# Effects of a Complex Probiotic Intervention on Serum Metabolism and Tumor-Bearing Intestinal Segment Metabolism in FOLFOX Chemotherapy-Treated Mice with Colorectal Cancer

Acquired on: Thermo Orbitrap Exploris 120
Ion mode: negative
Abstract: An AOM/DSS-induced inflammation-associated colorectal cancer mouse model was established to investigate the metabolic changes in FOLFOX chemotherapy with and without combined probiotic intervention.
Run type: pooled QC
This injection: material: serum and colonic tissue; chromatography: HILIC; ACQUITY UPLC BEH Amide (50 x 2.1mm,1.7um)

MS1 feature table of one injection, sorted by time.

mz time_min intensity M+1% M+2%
103.039 0.66 3.4e5 - -
297.169 0.66 3.2e5 - -
83.013 0.66 3.2e5 - -
327.216 0.66 3.0e5 - -
471.346 0.66 2.9e5 - -
130.087 0.66 2.8e5 - -
607.455 0.66 2.4e5 - -
237.060 0.67 1.8e6 - -
555.270 0.67 1.7e6 30 -
761.578 0.67 1.4e6 - -
299.076 0.67 7.2e5 - -
245.117 0.67 7.1e5 - -
147.011 0.67 6.9e5 - -
888.592 0.67 6.6e5 66 41
994.617 0.67 5.9e5 51 -
239.077 0.67 5.3e5 - -
268.154 0.67 4.9e5 - -
557.285 0.67 4.5e5 - -
357.080 0.67 4.0e5 - -
98.024 0.67 3.6e5 - -
481.278 0.67 3.6e5 - -
335.151 0.67 3.4e5 - -
455.263 0.67 3.2e5 - -
431.263 0.67 3.0e5 - -
79.957 0.67 3.0e5 - -
984.625 0.68 2.0e6 65 -
461.309 0.68 1.5e6 33 -
270.170 0.68 1.4e6 - -
369.299 0.68 1.4e6 - -
250.110 0.68 1.2e6 - -
511.252 0.68 1.2e6 - -
531.271 0.68 1.2e6 33 -
447.204 0.68 1.0e6 - -
914.549 0.68 9.8e5 46 -
962.631 0.68 9.6e5 47 -
281.050 0.68 9.3e5 - -
1012.655 0.68 7.8e5 47 -
900.594 0.68 7.3e5 - -
509.321 0.68 6.3e5 - -
942.578 0.68 5.7e5 - -
223.045 0.68 5.3e5 - -
195.050 0.68 5.0e5 - -
916.560 0.68 4.6e5 49 -
142.998 0.68 4.5e5 - -
214.057 0.68 4.4e5 - -
229.143 0.68 4.2e5 - -
405.113 0.68 4.1e5 - -
511.337 0.68 3.8e5 - -
184.060 0.68 3.8e5 - -
403.159 0.68 3.8e5 - -
127.947 0.68 3.5e5 - -
910.600 0.68 3.4e5 - -
930.562 0.68 3.1e5 - -
960.618 0.68 2.9e5 - -
857.515 0.68 2.8e5 - -
88.004 0.68 2.6e5 - -
263.043 0.69 1.6e6 - -
290.061 0.69 1.2e6 - -
331.077 0.69 1.1e6 - -
337.149 0.69 8.7e5 - -
157.086 0.69 8.3e5 - -
926.608 0.69 7.0e5 48 -
483.306 0.69 6.8e5 - -
186.055 0.69 6.1e5 - -
496.245 0.69 5.3e5 - -
265.040 0.69 4.9e5 - -
507.305 0.69 4.7e5 - -
255.061 0.69 3.6e5 - -
435.221 0.69 3.4e5 - -
172.990 0.69 3.3e5 - -
505.278 0.69 3.3e5 - -
399.183 0.69 2.8e5 - -
185.017 0.69 2.3e5 - -
856.563 0.69 2.0e5 - -
116.928 0.70 1.8e6 - -
225.112 0.70 1.5e6 13 -
215.013 0.70 1.1e6 - -
255.159 0.70 1.1e6 22 -
187.133 0.70 8.7e5 - -
553.299 0.70 8.5e5 32 -
247.133 0.70 5.7e5 - -
325.183 0.70 4.6e5 - -
309.069 0.70 4.1e5 - -
296.061 0.70 3.9e5 - -
76.970 0.70 3.2e5 - -
425.179 0.70 2.9e5 - -
533.286 0.70 1.9e5 - -
912.591 0.70 1.8e5 - -
375.252 0.72 1.4e6 25 -
172.957 0.72 7.8e5 - -
190.035 0.72 6.6e5 - -
871.687 0.72 5.3e5 - -
191.072 0.72 4.5e5 - -
232.923 0.72 3.5e5 - -
250.967 0.72 3.3e5 - -
367.284 0.72 3.2e5 - -
147.946 0.72 2.9e5 - -
206.012 0.72 2.8e5 - -
277.073 0.72 2.6e5 - -
191.001 0.72 2.5e5 - -
363.250 0.72 2.4e5 - -
409.306 0.72 2.3e5 - -
361.235 0.72 1.4e5 - -
313.091 0.73 6.9e5 - -
135.044 0.73 5.2e5 - -
151.060 0.73 4.5e5 - -
102.019 0.73 4.2e5 - -
511.303 0.73 3.6e5 - -
778.534 0.73 3.2e5 52 -
860.604 0.73 2.8e5 - -
297.065 0.73 2.5e5 - -
439.232 0.73 1.3e5 - -
180.033 0.74 1.1e6 - -
91.055 0.74 7.6e5 - -
309.118 0.74 3.7e5 - -
751.440 0.74 3.4e5 - -
901.542 0.74 2.9e5 - -
972.601 0.74 1.6e5 - -
975.611 0.74 1.4e5 - -
140.009 0.75 1.2e6 - -
315.082 0.75 8.3e5 - -
183.015 0.75 3.1e5 - -
172.035 0.75 3.0e5 - -
249.061 0.75 2.7e5 - -
97.004 0.75 2.4e5 - -
858.578 0.75 2.2e5 - -
928.585 0.75 2.1e5 - -
753.454 0.75 1.8e5 - -
641.088 0.75 1.4e5 - -
114.935 0.75 1.3e5 - -
537.287 0.76 4.0e5 31 -
894.574 0.76 2.4e5 - -
281.138 0.76 2.3e5 - -
261.052 0.76 2.3e5 - -
355.284 0.76 2.2e5 - -
833.567 0.76 1.5e5 - -
448.206 0.76 1.3e5 - -
253.055 0.76 1.2e5 - -
896.598 0.77 6.5e5 63 -
211.133 0.77 4.7e5 - -
982.596 0.77 2.0e5 50 -
93.841 0.77 1.7e5 - -
777.456 0.77 1.0e5 - -
93.953 0.77 8.0e4 - -
870.576 0.78 6.0e5 76 -
253.030 0.78 5.1e5 - -
483.271 0.78 5.0e5 37 -
133.050 0.78 4.1e5 - -
834.580 0.78 3.3e5 47 -
926.564 0.78 2.5e5 - -
293.050 0.78 1.9e5 - -
956.575 0.78 1.9e5 - -
447.168 0.78 1.6e5 - -
235.045 0.78 1.4e5 - -
970.537 0.78 1.4e5 - -
245.042 0.78 1.2e5 - -
942.542 0.78 1.1e5 - -
886.613 0.78 9.4e4 - -
218.045 0.79 7.3e5 12 -
868.564 0.79 7.2e5 55 -
315.216 0.79 4.1e5 - -
311.167 0.79 3.8e5 - -
954.561 0.79 2.2e5 55 -
850.598 0.79 1.5e5 - -
591.351 0.79 1.5e5 - -
395.169 0.79 9.9e4 - -
932.564 0.79 9.6e4 - -
765.456 0.79 9.6e4 - -
465.302 0.80 1.3e6 - -
212.001 0.80 9.6e5 - -
892.562 0.80 5.6e5 60 -
127.001 0.80 3.4e5 - -
920.596 0.80 3.2e5 59 -
137.035 0.80 2.3e5 - -
207.059 0.80 2.3e5 - -
867.545 0.80 2.1e5 - -
445.294 0.80 1.9e5 - -
162.939 0.80 1.4e5 - -
114.934 0.80 1.4e5 - -
471.222 0.80 1.1e5 - -
116.934 0.80 1.0e5 - -
208.028 0.80 9.9e4 - -
228.008 0.80 9.5e4 - -
430.206 0.80 8.9e4 - -
82.954 0.80 8.8e4 - -
87.012 0.81 9.9e5 - -
789.573 0.81 2.8e5 - -
221.081 0.81 1.4e5 - -
397.012 0.81 1.4e5 - -
972.550 0.81 1.3e5 - -
383.290 0.81 1.2e5 - -
386.080 0.81 1.2e5 - -
118.992 0.81 1.1e5 - -
327.107 0.81 1.1e5 - -
203.946 0.81 1.1e5 - -
904.528 0.81 9.7e4 - -
240.035 0.83 9.7e5 - -
239.091 0.83 8.8e5 - -
157.050 0.83 3.3e5 - -
417.138 0.83 3.2e5 - -
